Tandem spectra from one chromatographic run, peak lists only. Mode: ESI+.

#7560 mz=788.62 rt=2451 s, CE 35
++++ (over 60%):
504.37
+++ (25 to 60%):
506.51 524.45
++ (5 to 25%):
250.91 310.52 311.57 358.96 457.89 493.35 586.28 603.26 603.87 605.61 626.34 646.40
+ (up to 5%):
720.80

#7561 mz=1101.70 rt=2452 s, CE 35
++++ (over 60%):
665.15
++ (5 to 25%):
339.17 391.35 485.23 486.14 607.25 647.33 891.32 892.23 1043.34 1083.47

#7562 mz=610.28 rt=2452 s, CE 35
++++ (over 60%):
397.19 448.12
++ (5 to 25%):
195.15 236.20 365.20 368.12 398.20 436.03 449.16 577.20 578.27
+ (up to 5%):
366.28

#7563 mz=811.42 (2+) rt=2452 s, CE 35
++++ (over 60%):
736.54
+++ (25 to 60%):
679.68 680.44
++ (5 to 25%):
665.81 666.46 722.63 727.62 737.51 787.76 788.46 793.04 1065.42 1066.40 1164.45 1165.46 1166.42 1221.53 1222.56
+ (up to 5%):
723.48 794.08 994.37

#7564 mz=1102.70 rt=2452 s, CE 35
++++ (over 60%):
665.23 666.36
+++ (25 to 60%):
485.33 647.27 1084.51
++ (5 to 25%):
339.26 486.28 487.27 598.23 607.17 608.26 648.31 892.40 893.32 1043.76 1044.50 1074.30 1083.42
+ (up to 5%):
891.26 971.36 988.56 989.42

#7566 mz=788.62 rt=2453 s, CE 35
++++ (over 60%):
504.43 506.28 524.25 603.43
+++ (25 to 60%):
647.04
++ (5 to 25%):
309.32 311.33 447.36 476.01 525.23 532.59 599.74 602.50 605.53
+ (up to 5%):
526.43 647.64

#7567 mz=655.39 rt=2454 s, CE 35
++++ (over 60%):
594.97
+++ (25 to 60%):
443.15 540.71 636.72 637.74
++ (5 to 25%):
195.10 301.28 385.51 408.85 455.09 462.09 465.31 523.15 596.27 609.37 619.07

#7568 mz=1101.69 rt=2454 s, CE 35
++++ (over 60%):
665.26
++ (5 to 25%):
339.12 485.28 486.23 607.29 647.23 1043.34 1083.48
+ (up to 5%):
504.22 891.27 892.23

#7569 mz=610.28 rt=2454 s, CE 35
++++ (over 60%):
397.19 448.17
+++ (25 to 60%):
449.18
++ (5 to 25%):
195.18 236.15 365.19 368.15 398.24 436.06 577.24 578.20
+ (up to 5%):
366.22

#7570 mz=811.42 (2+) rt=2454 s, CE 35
++++ (over 60%):
680.08 736.56
+++ (25 to 60%):
666.08
++ (5 to 25%):
666.94 680.97 722.32 723.03 727.63 737.47 787.78 788.51 793.41 1065.35 1066.35 1164.45 1165.44 1166.43 1221.48 1222.52

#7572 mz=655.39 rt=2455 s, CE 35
++++ (over 60%):
283.13 369.43 421.06 524.72 596.12
+++ (25 to 60%):
297.09 443.33 448.84 496.34 559.41 597.39 611.24 623.45
++ (5 to 25%):
193.03 336.27 389.38 483.42 485.68 514.39 522.28 609.55 638.36

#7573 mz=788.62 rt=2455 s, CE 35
++++ (over 60%):
506.35 524.29 603.40 770.31
+++ (25 to 60%):
464.50 504.36
++ (5 to 25%):
222.18 308.31 319.02 380.13 447.30 605.40 615.55 628.78 723.50 771.24

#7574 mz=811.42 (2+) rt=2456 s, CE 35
++++ (over 60%):
680.45 736.21 736.94
+++ (25 to 60%):
666.13 679.73 722.57 1164.48 1165.48
++ (5 to 25%):
308.27 667.01 723.52 727.69 788.12 788.95 792.78 793.64 994.46 1065.39 1066.43 1166.44 1221.55 1222.51

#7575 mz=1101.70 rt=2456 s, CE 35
++++ (over 60%):
665.28
+++ (25 to 60%):
647.29 1083.54
++ (5 to 25%):
339.18 485.35 486.28 607.35 745.19 891.40 892.21 1043.44
+ (up to 5%):
504.26 988.26

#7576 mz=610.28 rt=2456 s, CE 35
++++ (over 60%):
397.23 448.18
++ (5 to 25%):
195.07 236.16 365.25 368.14 398.24 436.13 449.20 577.16 578.24
+ (up to 5%):
366.23

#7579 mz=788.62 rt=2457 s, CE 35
++++ (over 60%):
504.32 603.41
+++ (25 to 60%):
506.57 524.61 569.71
++ (5 to 25%):
313.38 342.16 368.23 449.91 521.97 605.32 647.46 712.52 736.27 757.45 765.66
+ (up to 5%):
396.55 690.26

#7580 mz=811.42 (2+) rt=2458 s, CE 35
++++ (over 60%):
680.05 736.55
++ (5 to 25%):
666.11 680.99 722.64 737.43 788.04 793.09 1065.44 1164.49 1165.49 1221.48 1222.51
+ (up to 5%):
723.44 727.66 994.38 1066.45

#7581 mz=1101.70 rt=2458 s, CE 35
++++ (over 60%):
665.19
++ (5 to 25%):
485.31 486.22 607.24 647.23 891.35 1043.36 1083.57
+ (up to 5%):
339.15 504.30 514.25 892.26 970.49

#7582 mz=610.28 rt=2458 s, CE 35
++++ (over 60%):
397.19 448.16
++ (5 to 25%):
195.14 236.16 365.21 366.22 368.18 398.22 436.12 449.19 577.21 578.25

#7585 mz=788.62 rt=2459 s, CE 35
++++ (over 60%):
504.37 524.44 603.48
+++ (25 to 60%):
506.43 520.05 553.75 605.47
++ (5 to 25%):
258.20 313.15 331.16 418.14 496.45 577.54 609.02 613.83 644.32 646.37 647.53 693.87
+ (up to 5%):
456.39 663.80

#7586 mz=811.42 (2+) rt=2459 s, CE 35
++++ (over 60%):
680.03 736.59
++ (5 to 25%):
666.13 667.03 680.97 722.34 723.00 727.63 737.43 787.83 788.48 793.09 1065.42 1066.37 1164.47 1165.46 1221.48 1222.51
+ (up to 5%):
1166.44

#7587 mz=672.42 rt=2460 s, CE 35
++++ (over 60%):
612.11 629.28
+++ (25 to 60%):
397.02 491.37 559.24 594.11 613.26 657.87
++ (5 to 25%):
313.29 317.48 321.93 339.39 384.58 460.35 531.11 574.42 638.32 649.34 655.22 659.29

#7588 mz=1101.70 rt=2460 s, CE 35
++++ (over 60%):
665.22
+++ (25 to 60%):
647.19
++ (5 to 25%):
339.32 485.32 486.19 607.31 892.37 1043.48 1083.47
+ (up to 5%):
988.32

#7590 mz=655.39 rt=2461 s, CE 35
++++ (over 60%):
377.72 455.15 558.51 623.44 637.43 640.25
+++ (25 to 60%):
261.20 448.42 464.16 485.30 505.05 636.16
++ (5 to 25%):
329.38 595.30

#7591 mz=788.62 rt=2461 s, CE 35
++++ (over 60%):
524.24
+++ (25 to 60%):
504.43 506.50 603.47
++ (5 to 25%):
289.59 313.50 464.34 478.41 505.51 562.39 571.06 575.34 604.38 605.55 646.51 770.46
+ (up to 5%):
641.64 647.51

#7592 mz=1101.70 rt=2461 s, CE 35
++++ (over 60%):
665.16
++ (5 to 25%):
339.14 485.34 486.30 607.20 647.32 892.32 1043.40 1083.44
+ (up to 5%):
891.30 970.33

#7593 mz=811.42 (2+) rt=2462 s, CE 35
++++ (over 60%):
680.03 736.56
++ (5 to 25%):
666.03 680.88 722.62 723.55 737.40 788.04 793.21 1065.39 1066.37 1164.46 1165.46 1221.44 1222.43
+ (up to 5%):
728.08 994.40 1166.47

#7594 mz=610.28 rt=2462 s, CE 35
++++ (over 60%):
397.22 448.16
++ (5 to 25%):
195.17 236.11 365.27 368.18 398.29 436.14 449.25 577.25 578.31
+ (up to 5%):
366.34

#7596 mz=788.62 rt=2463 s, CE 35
++++ (over 60%):
504.47 506.45 603.43
+++ (25 to 60%):
428.13 524.39
++ (5 to 25%):
265.34 366.19 385.18 404.45 471.15 507.30 522.38 523.24 553.93 644.99 769.68 770.63
+ (up to 5%):
341.18

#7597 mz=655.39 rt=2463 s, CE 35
++++ (over 60%):
443.31 623.36 623.98 637.46
+++ (25 to 60%):
369.38 410.33 434.50 543.34 562.32 583.36
++ (5 to 25%):
256.97 362.47 392.99 397.28 404.17 442.33 458.58 473.30 475.12 496.15 499.53 540.59

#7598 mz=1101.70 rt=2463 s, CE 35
++++ (over 60%):
665.15
+++ (25 to 60%):
1083.47
++ (5 to 25%):
339.13 485.32 486.25 607.30 647.24 892.21 1043.45
+ (up to 5%):
514.21

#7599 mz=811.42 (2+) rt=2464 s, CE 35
++++ (over 60%):
680.49 736.29 736.99
+++ (25 to 60%):
666.10 679.72 722.60 788.11 1164.42
++ (5 to 25%):
666.97 723.49 727.63 728.42 789.01 793.50 994.30 995.35 1065.35 1066.38 1165.46 1166.43 1221.48 1222.56

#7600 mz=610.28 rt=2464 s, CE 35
++++ (over 60%):
397.21 448.20
+++ (25 to 60%):
398.30
++ (5 to 25%):
195.10 236.13 365.24 366.30 368.19 436.10 449.22 577.25 578.29

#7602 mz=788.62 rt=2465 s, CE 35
++++ (over 60%):
504.40 506.42 603.47
+++ (25 to 60%):
524.41 647.07
++ (5 to 25%):
384.50 445.14 462.58 521.88 575.37 605.62 654.04 666.87 675.36 690.37 752.29 770.50
+ (up to 5%):
523.72 608.83

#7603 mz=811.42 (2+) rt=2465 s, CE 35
++++ (over 60%):
736.58
+++ (25 to 60%):
679.71 680.46
++ (5 to 25%):
666.08 722.64 737.45 788.07 788.83 793.14 794.06 1065.38 1066.43 1164.48 1165.50 1221.47 1222.52
+ (up to 5%):
666.95 723.51 994.43

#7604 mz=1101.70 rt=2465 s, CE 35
++++ (over 60%):
665.23
++ (5 to 25%):
339.20 485.23 486.25 504.26 607.26 647.32 892.31 1043.36 1083.59
+ (up to 5%):
891.30 988.25

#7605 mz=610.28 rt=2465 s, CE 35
++++ (over 60%):
397.19 448.19
++ (5 to 25%):
195.19 236.10 365.19 368.21 398.30 436.21 449.23 577.22 578.33
+ (up to 5%):
366.19

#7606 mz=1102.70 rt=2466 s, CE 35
++++ (over 60%):
665.23 666.31
+++ (25 to 60%):
647.31 648.37 1084.47
++ (5 to 25%):
339.15 485.30 486.22 487.09 505.33 514.43 607.20 608.34 746.00 892.54 971.58 1043.82 1044.54 1083.53
+ (up to 5%):
391.16 504.24 989.55

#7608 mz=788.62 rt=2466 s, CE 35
++++ (over 60%):
504.20
+++ (25 to 60%):
506.50 524.25 603.63
++ (5 to 25%):
265.34 267.05 445.24 447.23 468.99 502.38 504.85 507.20 509.60 520.29 532.11 605.68 710.30
+ (up to 5%):
549.35 626.40

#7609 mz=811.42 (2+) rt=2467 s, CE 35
++++ (over 60%):
736.25 736.96
+++ (25 to 60%):
679.83 680.44 788.05 1164.44
++ (5 to 25%):
665.75 666.41 722.60 728.01 793.18 793.98 994.37 1065.37 1066.47 1165.50 1221.52 1222.57
+ (up to 5%):
723.50 727.34 788.99 1223.51

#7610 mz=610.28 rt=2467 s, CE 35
++++ (over 60%):
397.20 448.20
+++ (25 to 60%):
577.26
++ (5 to 25%):
195.15 236.18 365.23 368.11 398.21 436.08 449.15 578.36
+ (up to 5%):
366.26

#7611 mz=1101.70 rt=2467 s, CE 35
++++ (over 60%):
665.26
+++ (25 to 60%):
647.21
++ (5 to 25%):
339.13 485.20 486.25 607.27 892.36 1043.26 1083.48
+ (up to 5%):
391.27 504.30 514.22 536.03 891.34 970.32

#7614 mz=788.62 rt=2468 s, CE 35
++++ (over 60%):
506.46
+++ (25 to 60%):
504.22 524.22 603.54 625.59
++ (5 to 25%):
301.88 419.58 524.92 532.59 544.53 689.54 753.10
+ (up to 5%):
522.56

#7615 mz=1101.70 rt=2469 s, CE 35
++++ (over 60%):
665.27
++ (5 to 25%):
339.23 485.31 607.30 647.23 892.36 1043.51 1083.47
+ (up to 5%):
486.23 834.24 891.46 1042.90

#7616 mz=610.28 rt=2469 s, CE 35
++++ (over 60%):
397.21 448.19
++ (5 to 25%):
195.12 236.09 365.24 366.32 368.13 398.30 436.11 449.20 577.26 578.33

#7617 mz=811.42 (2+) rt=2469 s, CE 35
++++ (over 60%):
736.59
+++ (25 to 60%):
679.76 680.45
++ (5 to 25%):
665.75 666.37 722.28 723.02 727.65 737.46 787.83 788.54 793.95 1065.39 1066.43 1164.41 1165.44 1221.49 1222.51
+ (up to 5%):
793.21 994.45 1166.43

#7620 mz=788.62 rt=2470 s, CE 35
++++ (over 60%):
603.53
+++ (25 to 60%):
504.68 506.49 524.34 594.37
++ (5 to 25%):
327.24 341.34 366.46 408.59 602.39 605.42 656.48 765.56

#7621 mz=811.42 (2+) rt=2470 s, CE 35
++++ (over 60%):
680.15 736.68
++ (5 to 25%):
665.72 666.36 680.91 722.71 723.47 727.81 737.34 788.28 793.57 1066.49 1164.49 1165.47 1221.55 1222.38
+ (up to 5%):
667.09 728.61 789.03 1065.48 1166.55

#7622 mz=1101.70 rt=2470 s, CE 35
++++ (over 60%):
665.33
+++ (25 to 60%):
1083.53
++ (5 to 25%):
339.20 485.29 486.19 607.22 647.31 892.26 1043.26
+ (up to 5%):
504.32 514.25

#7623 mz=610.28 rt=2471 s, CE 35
++++ (over 60%):
397.20 448.12
+++ (25 to 60%):
449.22
++ (5 to 25%):
195.16 236.19 365.18 366.22 368.15 398.22 436.08 577.22 578.23

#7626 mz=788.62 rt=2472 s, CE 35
++++ (over 60%):
504.41 506.51 524.47
+++ (25 to 60%):
603.37 605.36
++ (5 to 25%):
464.50 502.56 525.26 608.29 687.80 728.38
+ (up to 5%):
301.40 490.37

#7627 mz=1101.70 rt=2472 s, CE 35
++++ (over 60%):
665.23
+++ (25 to 60%):
647.33
++ (5 to 25%):
339.15 485.27 486.29 607.12 891.30 892.26 1043.31 1083.46
+ (up to 5%):
504.20 536.23

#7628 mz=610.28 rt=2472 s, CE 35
++++ (over 60%):
397.18 448.18
++ (5 to 25%):
195.07 236.13 365.19 368.13 398.24 436.14 449.29 577.25 578.27
+ (up to 5%):
366.18

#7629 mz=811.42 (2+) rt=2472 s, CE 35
++++ (over 60%):
680.05 736.55
++ (5 to 25%):
666.00 680.98 722.63 728.05 737.47 788.09 794.09 1065.37 1066.42 1164.44 1165.47 1221.51 1222.47
+ (up to 5%):
666.90 793.18 1166.49

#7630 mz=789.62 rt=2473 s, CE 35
++++ (over 60%):
504.27
+++ (25 to 60%):
505.16 506.49 507.48 522.30 524.24 525.43 771.44
++ (5 to 25%):
382.36 445.29 533.93 549.58 604.44 605.17 606.51 619.73 646.71 663.47 701.49 729.54 730.96 753.69

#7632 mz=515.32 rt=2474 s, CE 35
++++ (over 60%):
497.35 503.32
+++ (25 to 60%):
289.52 437.31
++ (5 to 25%):
231.54 261.40 353.02 363.20 369.50 380.91 399.53 424.01 431.38 442.25 471.06

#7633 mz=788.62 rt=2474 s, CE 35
++++ (over 60%):
504.38 506.35 603.53
+++ (25 to 60%):
524.36 681.56 701.14
++ (5 to 25%):
335.45 394.57 428.29 562.54 594.25 605.41 627.02 647.67 691.53 716.47 759.40
+ (up to 5%):
444.16

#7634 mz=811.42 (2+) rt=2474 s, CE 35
++++ (over 60%):
680.01 736.51
++ (5 to 25%):
665.86 666.53 680.94 722.63 723.39 727.66 737.41 787.77 788.47 793.01 994.36 1065.47 1066.46 1164.38 1165.46 1221.47 1222.48
+ (up to 5%):
793.61 1166.44

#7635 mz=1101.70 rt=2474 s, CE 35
++++ (over 60%):
665.18
+++ (25 to 60%):
647.25 1083.48
++ (5 to 25%):
339.11 485.35 486.22 607.28 891.32 892.36 988.36 1043.41
+ (up to 5%):
504.23 514.21

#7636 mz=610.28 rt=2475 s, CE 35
++++ (over 60%):
397.22 448.19
++ (5 to 25%):
195.17 236.15 365.19 368.18 398.24 436.10 449.27 577.22 578.30
+ (up to 5%):
366.18

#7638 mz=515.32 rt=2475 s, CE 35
++++ (over 60%):
455.31
+++ (25 to 60%):
297.24 328.96 479.12
++ (5 to 25%):
237.39 279.09 399.35 500.94

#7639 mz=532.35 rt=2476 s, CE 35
++++ (over 60%):
353.39
+++ (25 to 60%):
261.15 386.90 405.22 515.25
++ (5 to 25%):
195.26 243.16 279.21 312.21 335.22 351.36 359.45 369.13 423.05 473.29 496.83 509.69 513.68 518.28
+ (up to 5%):
355.34 505.28

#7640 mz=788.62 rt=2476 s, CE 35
++++ (over 60%):
504.36 506.33 603.62
+++ (25 to 60%):
524.49 605.54
++ (5 to 25%):
354.19 532.96 582.71 596.47 647.23 658.34 690.37 769.30
+ (up to 5%):
608.92

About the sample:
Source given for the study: Spinacia oleracea
Instrument: LTQ-FT (Thermo Fisher Scientific)
This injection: cultivar: Nihon; treatment: normal film; tissue: leaf
Repository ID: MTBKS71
